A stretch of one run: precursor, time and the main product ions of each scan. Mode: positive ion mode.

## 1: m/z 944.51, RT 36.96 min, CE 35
404.27 24
503.10 14
505.33 47
553.28 15
580.22 22
598.19 23
649.32 22
650.50 15
666.54 18
667.54 17
668.44 92
683.31 21
693.37 69
711.37 29
780.43 41
798.36 16
908.53 17
926.46 100

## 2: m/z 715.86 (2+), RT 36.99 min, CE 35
591.03 75
634.39 49
684.82 20
690.53 45
693.96 42
698.23 53
706.94 72
707.58 19
803.41 51
966.55 89
967.65 25
1067.65 100
1068.76 25
1180.82 32
1197.66 48
1267.71 20
1284.75 35
1302.68 29

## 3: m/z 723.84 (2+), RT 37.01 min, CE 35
593.51 7
607.29 7
616.22 11
629.00 11
637.90 18
642.04 8
650.93 39
659.81 82
660.48 13
679.95 9
692.89 30
693.56 7
702.03 100
705.48 15
706.16 28
708.92 9
714.90 56
715.57 7

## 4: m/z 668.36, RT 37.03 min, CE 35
234.16 23
304.10 32
321.94 14
328.11 9
373.12 11
391.16 13
404.36 25
407.21 37
435.04 13
476.23 10
504.16 23
505.55 9
522.31 18
589.38 11
615.35 10
632.35 29
633.45 10
650.45 100

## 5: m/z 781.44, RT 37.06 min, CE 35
390.14 13
404.37 18
407.25 16
435.17 21
486.13 31
502.36 16
503.30 16
504.36 16
505.35 67
520.28 22
530.29 32
548.39 19
599.35 14
617.30 27
635.42 13
668.38 19
745.55 16
763.41 100

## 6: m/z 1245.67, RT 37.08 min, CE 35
505.30 28
560.13 23
668.34 68
723.40 20
781.58 25
845.43 15
863.30 53
881.39 46
944.44 17
976.64 21
994.48 59
1012.66 16
1045.64 34
1063.59 17
1081.55 38
1209.65 32
1227.06 22
1227.71 100

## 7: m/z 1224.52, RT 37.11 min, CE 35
464.28 8
611.46 14
726.39 45
761.28 5
889.46 46
924.37 3
960.41 100
1073.45 12
1142.64 2
1206.57 10

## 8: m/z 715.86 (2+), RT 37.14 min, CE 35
409.20 20
410.23 25
544.31 29
590.96 63
634.50 51
690.37 44
693.88 23
697.76 26
698.57 19
707.03 100
803.55 46
966.58 90
1067.61 91
1068.65 19
1180.72 33
1197.66 41
1284.72 35
1302.85 16

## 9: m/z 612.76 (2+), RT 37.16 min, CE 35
301.25 100
302.30 83
489.80 12
497.07 13
505.16 16
554.40 25
565.88 10
566.91 11
568.10 15
579.63 14
584.20 15
594.21 73
595.27 36
598.66 12
602.84 15
603.64 16
604.38 21
761.53 13

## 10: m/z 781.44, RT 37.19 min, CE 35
390.28 12
404.26 21
407.18 17
435.23 20
486.16 30
487.38 11
502.31 17
503.29 16
504.23 13
505.36 76
520.29 28
530.38 23
548.29 27
599.31 14
617.37 31
668.45 17
745.38 24
763.42 100

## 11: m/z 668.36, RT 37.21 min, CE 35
234.23 14
304.07 21
322.00 12
328.16 10
373.02 12
391.20 11
404.23 26
407.15 28
435.17 13
476.34 9
504.29 23
505.48 11
522.21 19
589.46 9
615.61 12
632.37 27
633.45 14
650.36 100

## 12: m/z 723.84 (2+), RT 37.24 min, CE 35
593.58 6
607.23 7
616.32 8
629.02 10
637.99 18
642.04 7
651.09 35
659.99 90
679.95 8
687.03 6
692.96 27
693.66 6
699.95 4
701.99 100
705.85 32
706.59 9
708.86 11
715.09 60

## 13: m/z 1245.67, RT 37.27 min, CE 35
505.39 26
560.36 17
668.49 46
723.36 12
781.49 20
845.46 11
863.40 48
881.58 39
944.47 16
976.47 22
994.50 43
1012.59 14
1045.64 25
1063.53 16
1081.70 24
1099.74 14
1209.61 15
1227.77 100

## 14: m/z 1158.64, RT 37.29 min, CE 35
404.28 17
505.41 23
663.34 15
668.41 42
776.45 25
781.51 15
794.34 52
812.46 18
863.58 15
889.59 33
907.43 52
944.61 19
976.63 20
994.55 36
1114.80 16
1122.62 17
1140.10 36
1140.75 100

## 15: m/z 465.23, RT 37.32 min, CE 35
204.12 6
215.07 22
233.08 6
251.10 6
283.16 5
284.14 5
301.27 14
302.19 13
318.11 5
336.18 7
346.11 27
377.37 5
419.24 7
420.16 5
429.21 14
437.36 16
446.39 74
447.25 100

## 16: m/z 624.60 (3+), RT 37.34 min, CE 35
286.87 33
301.08 65
358.40 25
464.40 39
491.81 100
493.30 26
521.27 23
557.47 33
606.48 92
611.45 25
615.02 88
696.52 45
726.37 21
783.17 30
889.42 32
918.49 31
946.24 82
960.32 53

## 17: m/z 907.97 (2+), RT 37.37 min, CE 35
369.18 3
387.24 8
486.24 18
692.38 2
710.40 8
727.76 4
728.41 22
778.05 6
786.89 67
787.83 3
843.52 3
890.06 3
1087.60 100
1088.62 3
1186.69 26
1404.65 2

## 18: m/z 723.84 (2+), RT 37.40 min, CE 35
593.43 9
607.38 9
615.66 5
616.35 6
629.03 13
638.02 21
641.96 8
651.11 48
659.96 99
679.92 10
692.84 25
693.53 10
702.10 100
705.35 14
706.15 33
708.98 11
714.89 55
715.61 8

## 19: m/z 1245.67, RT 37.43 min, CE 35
404.40 12
505.44 27
560.24 13
668.43 47
723.17 16
781.47 12
794.43 11
845.40 13
863.25 35
881.59 41
976.55 23
994.45 46
1012.75 11
1045.63 22
1081.49 26
1209.51 18
1227.05 21
1227.73 100

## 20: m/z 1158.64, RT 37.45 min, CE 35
505.34 31
631.28 16
668.44 41
681.46 9
744.36 9
776.44 19
781.63 13
794.51 56
862.20 9
889.36 19
907.45 47
944.53 17
976.55 10
994.49 26
1114.74 12
1122.76 15
1139.41 10
1140.57 100

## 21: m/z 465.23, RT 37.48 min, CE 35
204.11 4
215.13 23
233.12 8
251.07 7
282.19 4
284.27 6
301.18 11
302.25 12
312.20 4
318.17 4
336.23 7
346.09 29
419.13 8
420.33 6
429.11 15
437.12 17
446.23 56
447.20 100

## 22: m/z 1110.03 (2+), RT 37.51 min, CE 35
668.43 32
710.95 18
802.73 18
811.56 100
812.20 39
990.46 24
1092.48 28
1174.59 21
1257.66 24
1275.66 25
1438.68 37
1439.68 18
1523.86 17
1551.76 74
1552.79 38
1714.81 32
1715.87 22
1987.04 18

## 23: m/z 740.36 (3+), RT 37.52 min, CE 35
404.24 13
505.33 13
629.43 27
638.51 30
668.46 44
710.96 100
728.75 28
776.45 39
781.54 44
858.07 25
908.39 27
909.04 13
927.87 24
928.50 13
944.59 17
993.29 19
993.94 21
1174.55 12

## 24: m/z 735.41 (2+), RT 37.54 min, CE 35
668.45 14
669.46 6
688.61 5
690.88 23
691.64 10
697.14 26
698.18 11
703.89 18
711.20 10
712.94 100
713.63 6
716.98 9
723.09 16
725.89 9
781.45 6
802.88 13
803.61 6
860.49 8

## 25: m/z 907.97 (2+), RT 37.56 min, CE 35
369.32 3
387.16 7
486.26 16
708.39 2
710.31 8
726.29 3
727.92 8
728.56 16
777.96 5
786.08 13
786.91 57
843.46 4
889.25 3
890.15 5
1087.65 100
1088.68 5
1186.64 22
1404.72 2

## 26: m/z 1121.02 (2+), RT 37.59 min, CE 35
620.26 21
621.35 3
822.73 4
992.50 4
1001.34 5
1004.93 4
1048.09 16
1048.80 21
1057.39 100
1090.40 8
1099.06 5
1099.74 4
1102.99 8
1103.80 15
1493.77 6
1603.94 3
1621.89 17
1622.93 8

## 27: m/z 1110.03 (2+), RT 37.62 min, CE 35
668.42 34
711.01 20
802.69 18
811.52 100
812.17 59
990.36 25
1092.53 35
1174.56 25
1257.62 23
1275.58 26
1438.76 44
1439.74 26
1551.72 84
1552.74 44
1714.93 35
1715.89 24
1985.99 21
1987.01 26

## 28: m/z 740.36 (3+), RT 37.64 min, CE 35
404.38 19
505.31 19
578.89 26
629.51 38
638.40 48
668.38 77
710.72 100
711.43 49
728.68 58
776.62 61
781.58 58
858.05 36
908.68 48
928.05 45
944.57 27
993.71 45
1174.66 24
1257.71 26

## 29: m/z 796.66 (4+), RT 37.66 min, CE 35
706.50 12
707.53 3
736.82 6
777.24 8
778.13 4
781.56 33
807.22 5
823.16 9
861.58 26
899.15 3
904.59 4
905.27 68
932.23 4
937.69 24
938.40 100
975.95 6
994.36 5
995.06 58

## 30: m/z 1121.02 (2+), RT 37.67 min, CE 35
620.20 19
990.75 4
1001.35 6
1039.51 4
1048.01 13
1048.61 21
1049.40 5
1057.39 100
1058.19 7
1090.05 6
1090.84 6
1098.99 5
1102.96 8
1103.62 12
1104.37 4
1493.76 5
1621.91 14
1622.97 8

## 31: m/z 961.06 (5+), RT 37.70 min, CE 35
301.29 4
588.37 3
685.37 5
702.20 5
846.46 3
902.64 2
903.30 21
942.26 2
943.58 4
1074.70 3
1076.54 3
1119.81 3
1143.95 6
1148.38 10
1204.01 100
1237.34 2
1265.90 4
1304.17 6

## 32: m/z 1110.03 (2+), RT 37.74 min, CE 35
668.43 36
711.13 25
811.47 100
812.20 68
990.31 27
1092.18 20
1174.62 25
1257.60 22
1275.63 23
1438.69 46
1439.68 24
1523.76 21
1551.79 88
1552.83 53
1714.85 35
1715.92 26
1986.01 24
1986.96 20

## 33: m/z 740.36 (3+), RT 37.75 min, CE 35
404.19 17
505.26 18
629.50 23
638.34 42
668.53 48
709.82 13
710.93 100
718.18 18
720.00 13
722.57 13
728.59 27
776.47 40
781.51 32
858.06 41
908.58 39
928.17 30
944.69 23
993.52 49

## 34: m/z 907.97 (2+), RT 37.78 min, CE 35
369.22 4
387.31 7
486.23 16
708.36 3
710.30 9
726.42 4
727.55 4
728.47 25
777.92 7
786.28 31
786.97 52
792.54 3
885.91 3
889.29 6
890.26 12
1087.64 100
1088.63 7
1186.63 26

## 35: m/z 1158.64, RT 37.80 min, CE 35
404.17 13
505.45 27
631.31 12
668.46 43
681.39 14
776.42 21
781.60 16
794.36 56
812.47 18
889.46 17
907.59 61
925.47 13
944.55 19
976.53 14
994.55 29
1122.74 19
1139.85 21
1140.67 100

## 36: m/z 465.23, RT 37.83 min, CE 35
215.02 23
233.03 8
251.14 6
284.24 4
301.15 5
302.28 13
336.21 5
346.29 22
352.08 4
376.97 4
419.22 5
420.29 4
421.19 4
429.26 12
437.17 15
446.47 46
447.28 100
448.18 5

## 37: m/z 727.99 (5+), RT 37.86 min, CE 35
301.18 3
596.98 2
654.45 7
663.55 100
665.86 2
675.08 11
683.75 11
687.78 5
696.88 19
705.40 7
706.00 16
709.36 4
710.18 11
718.67 11
1303.75 5
1304.76 3

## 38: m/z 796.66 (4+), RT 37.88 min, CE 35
373.15 3
706.51 11
707.58 3
736.76 7
768.59 5
777.31 8
778.35 5
779.27 6
781.64 29
807.31 4
823.00 4
861.37 19
862.06 7
905.28 63
932.20 4
938.27 100
994.74 33
995.39 21

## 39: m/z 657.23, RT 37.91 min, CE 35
204.07 22
366.03 65
590.44 22
592.30 19
593.45 18
595.44 37
600.34 23
601.28 25
610.88 22
621.52 38
625.10 19
634.27 27
638.40 77
639.38 100
641.92 41
644.38 36
647.72 59
648.48 34

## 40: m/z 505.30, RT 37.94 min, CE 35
216.19 42
217.11 12
226.99 10
234.11 80
244.95 18
260.16 18
272.12 15
313.08 8
314.22 8
341.19 41
347.28 34
358.30 13
359.16 50
404.31 12
461.26 32
469.29 34
486.68 17
487.37 100

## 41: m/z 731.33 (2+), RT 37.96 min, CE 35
625.45 9
647.61 10
672.31 7
672.98 6
678.27 12
679.00 6
687.48 92
692.06 6
694.25 15
700.23 52
700.99 41
709.26 100
709.98 54
713.22 25
713.96 28
714.95 7
721.92 14
722.73 8

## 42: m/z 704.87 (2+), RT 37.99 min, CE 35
404.44 14
447.17 20
465.20 16
505.37 25
570.96 15
592.15 15
610.37 19
628.25 15
668.42 81
686.96 25
695.92 19
723.29 25
741.28 12
781.49 94
944.56 100
1045.60 61
1157.51 11
1158.73 33

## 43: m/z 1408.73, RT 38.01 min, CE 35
505.45 12
560.18 12
668.38 46
723.35 19
781.50 18
863.31 18
881.44 14
944.48 14
994.45 13
1026.49 17
1044.48 20
1045.74 12
1139.56 13
1157.44 27
1175.61 10
1244.56 17
1372.65 18
1390.73 100

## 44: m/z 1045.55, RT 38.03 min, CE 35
404.26 23
505.33 37
631.25 16
663.31 26
668.48 53
681.38 45
693.39 12
750.39 20
776.53 20
781.52 25
794.41 73
812.62 16
863.45 22
881.49 30
1001.46 41
1009.63 11
1026.51 12
1027.55 100

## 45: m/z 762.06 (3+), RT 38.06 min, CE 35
605.76 36
653.32 35
662.81 27
740.94 26
741.72 30
743.72 50
744.51 44
746.67 33
749.89 50
750.53 79
961.53 81
962.60 23
1013.12 25
1060.47 58
1061.26 28
1069.30 100
1070.06 56
1074.64 27

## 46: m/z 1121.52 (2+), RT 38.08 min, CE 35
620.31 18
621.28 19
758.74 7
822.70 9
1001.37 7
1048.46 38
1049.22 29
1057.44 100
1058.17 65
1090.22 6
1090.91 16
1099.49 11
1100.11 9
1103.52 22
1104.34 21
1493.84 7
1621.90 22
1622.94 16

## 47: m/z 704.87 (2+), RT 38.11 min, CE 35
404.32 17
447.05 17
465.21 17
505.39 21
570.85 14
592.28 11
610.18 22
628.36 16
668.39 76
686.92 28
695.95 19
723.32 21
741.43 12
781.52 100
944.52 95
1045.55 64
1157.51 11
1158.66 35

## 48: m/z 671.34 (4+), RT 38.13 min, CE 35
494.38 17
596.79 23
602.77 13
629.83 9
635.88 40
653.12 10
778.53 38
779.56 19
803.46 14
807.04 29
837.91 17
846.56 17
847.34 28
860.65 14
877.56 15
894.61 21
903.66 100
953.31 21

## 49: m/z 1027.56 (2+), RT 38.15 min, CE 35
475.26 45
588.42 47
716.47 93
829.63 69
942.67 100
1010.31 57
1094.56 22
1112.58 40
1155.75 32
1207.64 24
1225.65 22
1320.68 26
1338.70 21
1340.81 21
1455.83 47
1466.66 24
1561.76 21
1579.78 36

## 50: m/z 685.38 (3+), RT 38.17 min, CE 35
539.34 23
549.19 16
557.32 100
572.14 15
618.22 18
629.06 14
648.74 17
655.00 19
657.26 16
661.19 15
663.00 28
666.67 32
667.35 87
668.43 77
669.95 96
671.04 14
676.13 65
677.24 17

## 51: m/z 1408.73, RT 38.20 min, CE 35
505.31 16
560.28 14
668.42 49
723.21 14
781.59 21
863.37 19
881.34 14
944.57 13
1026.41 18
1044.46 24
1045.64 15
1139.60 13
1157.56 30
1244.59 22
1364.84 14
1372.69 18
1390.14 14
1390.76 100

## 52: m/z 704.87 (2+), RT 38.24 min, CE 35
404.32 14
447.23 18
465.23 12
505.42 21
570.97 15
592.18 14
610.38 19
628.27 15
668.46 86
686.84 31
695.88 19
723.45 22
741.32 13
781.45 100
944.56 99
1045.65 63
1157.53 12
1158.61 38

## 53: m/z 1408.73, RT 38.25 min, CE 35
505.30 17
560.27 14
668.35 52
723.26 15
781.40 29
863.24 20
881.37 11
994.41 15
1026.50 18
1044.42 31
1045.59 11
1139.62 13
1157.56 37
1244.56 18
1364.63 15
1372.65 28
1390.19 27
1390.80 100

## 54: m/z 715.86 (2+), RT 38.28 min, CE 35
534.31 16
590.91 64
634.43 53
684.83 15
690.51 49
693.80 44
698.31 71
699.34 20
706.10 15
707.04 100
803.54 62
966.58 95
1067.66 100
1068.79 16
1180.61 42
1197.60 46
1284.68 35
1302.74 18

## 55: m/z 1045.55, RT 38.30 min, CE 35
404.25 16
505.35 32
631.37 10
663.40 18
668.36 39
681.31 39
749.69 10
750.39 14
768.48 11
776.43 16
781.53 24
794.48 60
812.40 14
863.45 14
881.44 28
1001.65 28
1009.54 12
1027.50 100

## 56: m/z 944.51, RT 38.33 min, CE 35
389.98 16
404.30 29
435.16 16
505.34 54
553.32 19
580.24 32
598.30 20
649.32 17
650.43 16
666.32 16
668.41 90
683.30 23
693.35 74
711.37 34
780.35 46
908.67 21
925.87 19
926.58 100

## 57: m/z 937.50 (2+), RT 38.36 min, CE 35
560.32 3
578.28 8
686.48 100
785.54 16
788.44 11
886.56 76
889.34 8
970.54 8
985.74 17
988.48 35
1071.49 4
1086.75 24
1089.54 9
1152.52 15
1170.59 27
1188.58 40
1296.82 50
1612.67 3

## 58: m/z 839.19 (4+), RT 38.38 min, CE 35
758.44 65
759.40 11
764.69 21
770.53 90
802.40 13
808.20 49
821.38 12
822.00 18
826.01 100
854.27 17
860.37 32
896.57 21
987.77 15
998.57 13
1016.64 12
1077.25 12
1155.33 11
1298.88 27

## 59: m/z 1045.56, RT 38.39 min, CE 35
404.25 18
505.32 32
663.39 26
668.47 47
681.35 36
699.37 13
749.61 12
750.45 16
776.39 17
781.56 27
794.46 61
812.53 13
863.47 14
881.43 26
1001.66 31
1009.54 20
1026.79 29
1027.59 100

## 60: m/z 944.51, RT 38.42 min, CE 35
390.29 11
404.23 15
505.48 37
548.32 11
553.28 14
580.23 24
598.25 21
649.29 19
650.34 12
666.30 19
668.42 78
683.38 15
693.53 46
711.48 21
746.46 12
780.48 39
908.51 15
926.40 100

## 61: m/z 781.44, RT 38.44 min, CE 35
385.31 19
390.30 19
404.25 26
435.09 29
486.14 36
503.36 22
504.33 17
505.39 96
520.30 29
530.35 31
548.30 25
617.30 36
668.52 21
745.57 28
749.01 78
749.70 59
762.93 44
763.57 100

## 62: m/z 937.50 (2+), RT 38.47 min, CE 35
578.28 9
686.42 100
687.46 15
785.54 16
788.37 9
836.70 34
886.58 64
887.59 14
970.50 9
985.74 14
988.47 28
1086.70 19
1152.55 13
1170.57 20
1188.57 24
1189.58 10
1296.75 38
1297.81 13

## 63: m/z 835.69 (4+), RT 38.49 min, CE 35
758.52 85
759.59 26
764.77 21
765.68 42
802.51 22
803.59 32
817.63 27
819.50 19
821.85 49
822.51 100
855.57 33
896.54 24
915.40 16
991.55 18
1009.58 23
1068.37 21
1077.03 39
1291.77 31

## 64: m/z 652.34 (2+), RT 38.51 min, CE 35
262.26 19
454.22 17
519.21 23
523.20 15
587.66 39
590.01 18
596.87 18
607.31 19
616.35 20
633.55 57
634.43 51
636.85 27
637.53 15
642.77 100
666.59 20
813.47 59
912.51 26
1041.65 32

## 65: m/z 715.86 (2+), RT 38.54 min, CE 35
590.87 51
601.78 15
634.35 53
690.38 49
694.08 26
697.14 26
697.90 40
698.52 39
699.39 23
705.99 19
706.98 98
803.47 56
966.58 87
1067.62 100
1180.61 42
1197.54 51
1284.68 31
1302.63 26

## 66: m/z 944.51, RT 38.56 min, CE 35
404.35 22
505.42 40
530.22 15
553.25 22
580.27 24
598.36 27
649.34 26
650.50 15
666.44 18
667.41 19
668.43 90
693.53 60
711.37 23
780.40 47
908.61 16
911.89 17
925.98 35
926.60 100

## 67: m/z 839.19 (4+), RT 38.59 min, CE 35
605.54 12
758.52 74
764.74 21
770.59 84
806.44 12
808.27 53
820.67 13
821.72 23
825.25 14
826.04 100
854.40 14
860.26 35
896.52 23
987.66 14
998.78 19
1016.52 12
1077.24 12
1298.89 26

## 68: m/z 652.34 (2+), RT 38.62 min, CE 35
235.11 22
263.07 17
392.18 19
491.31 32
519.41 53
631.16 8
633.51 26
634.39 14
636.56 8
638.34 41
642.33 13
643.15 13
666.29 43
785.37 50
813.52 100
912.43 29
1041.50 80
1157.50 15

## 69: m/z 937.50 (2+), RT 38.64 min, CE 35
578.28 10
686.45 100
687.42 15
785.61 17
836.74 42
886.56 59
887.58 13
889.40 7
970.54 8
985.64 14
988.45 23
1086.75 17
1152.56 14
1170.57 19
1188.60 25
1189.64 11
1296.85 34
1297.96 14

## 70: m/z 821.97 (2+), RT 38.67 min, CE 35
545.27 10
632.47 13
656.34 10
665.50 86
719.52 32
722.05 53
736.20 7
790.44 46
803.22 12
804.05 12
804.70 7
807.58 6
835.70 8
903.51 25
906.44 14
975.39 6
1016.69 13
1329.69 100

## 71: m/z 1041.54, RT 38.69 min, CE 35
373.32 6
501.30 5
502.34 3
519.33 53
666.44 11
748.43 5
812.84 4
813.52 19
867.59 3
877.27 3
895.31 5
912.56 7
927.16 4
939.54 3
1012.44 3
1021.94 3
1023.49 100
1024.44 7

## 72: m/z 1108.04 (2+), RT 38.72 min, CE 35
628.42 100
791.52 96
922.55 13
1023.56 14
1089.99 20
1090.64 10
1181.63 10
1238.71 18
1325.70 22
1388.68 13
1406.60 45
1407.59 10
1424.62 36
1438.79 24
1569.65 49
1570.77 18
1587.68 68
1854.81 14

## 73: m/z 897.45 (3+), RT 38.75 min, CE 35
535.27 59
536.33 5
648.44 23
777.47 15
835.38 5
846.53 5
861.40 10
883.16 6
957.38 8
958.06 4
1013.20 12
1022.01 42
1022.64 12
1064.70 7
1069.57 16
1070.19 6
1078.75 100
1272.85 25

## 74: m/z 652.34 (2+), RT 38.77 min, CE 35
235.09 24
263.08 35
392.26 26
491.35 27
519.37 73
557.82 21
587.43 26
598.28 21
608.10 23
633.70 77
634.53 52
638.39 44
642.29 39
643.05 39
785.35 43
813.47 100
912.53 34
1041.56 76

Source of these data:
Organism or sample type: Homo sapiens
Instrument: Thermo LTQ XL
Treatment: exercise on treadmill
Fraction: gel slice E
Material: sweat
Method: gel loaded with 2ug_Protein
This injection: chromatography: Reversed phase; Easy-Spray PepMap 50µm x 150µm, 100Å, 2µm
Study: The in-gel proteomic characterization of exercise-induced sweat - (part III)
